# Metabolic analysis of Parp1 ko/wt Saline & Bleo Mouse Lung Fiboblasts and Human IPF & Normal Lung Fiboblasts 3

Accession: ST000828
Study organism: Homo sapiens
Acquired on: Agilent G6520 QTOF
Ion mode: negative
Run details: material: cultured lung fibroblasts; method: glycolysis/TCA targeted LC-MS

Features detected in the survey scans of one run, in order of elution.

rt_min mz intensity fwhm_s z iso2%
12.51 470.255 6.1e2 11 - -
12.51 269.247 5.5e2 11 - -
12.53 92.928 1.0e3 27 - -
12.54 325.018 9.0e2 9 - -
12.54 195.809 8.5e2 59 - -
12.56 423.090 5.5e2 30 - -
12.56 999.009 5.0e2 8 - -
12.56 192.067 5.0e2 42 - -
12.58 271.157 5.7e2 29 - -
12.59 258.922 7.4e2 15 - -
12.59 581.959 6.7e2 11 - -
12.61 199.171 5.2e2 16 - -
12.63 994.026 5.7e2 6 - -
12.63 978.984 5.3e2 18 - -
12.64 223.024 7.1e2 25 - -
12.64 199.804 6.5e2 63 - -
12.66 286.911 7.4e2 40 - -
12.66 250.043 6.9e2 14 - -
12.68 909.066 6.0e2 11 - -
12.69 118.970 7.5e2 85 - -
12.73 316.064 6.9e2 31 - -
12.73 728.992 5.6e2 43 - -
12.74 258.917 7.8e2 22 - -
12.76 327.013 5.2e2 15 - -
12.76 209.934 5.1e2 24 - -
12.76 257.818 5.0e2 12 - -
12.78 487.281 5.0e2 10 - -
12.81 208.070 7.8e2 53 - -
12.81 276.047 5.5e2 21 - -
12.81 288.908 5.2e2 59 - -
12.81 174.952 4.9e2 12 - -
12.84 171.102 9.9e2 31 - -
12.86 856.973 5.6e2 13 - -
12.88 1008.004 5.4e2 21 - -
12.89 197.807 1.0e3 66 - -
12.89 581.956 7.4e2 62 - -
12.89 152.937 7.2e2 26 - -
12.91 138.020 5.7e2 13 - -
12.93 316.062 6.5e2 23 - -
12.94 92.929 6.1e2 11 - -
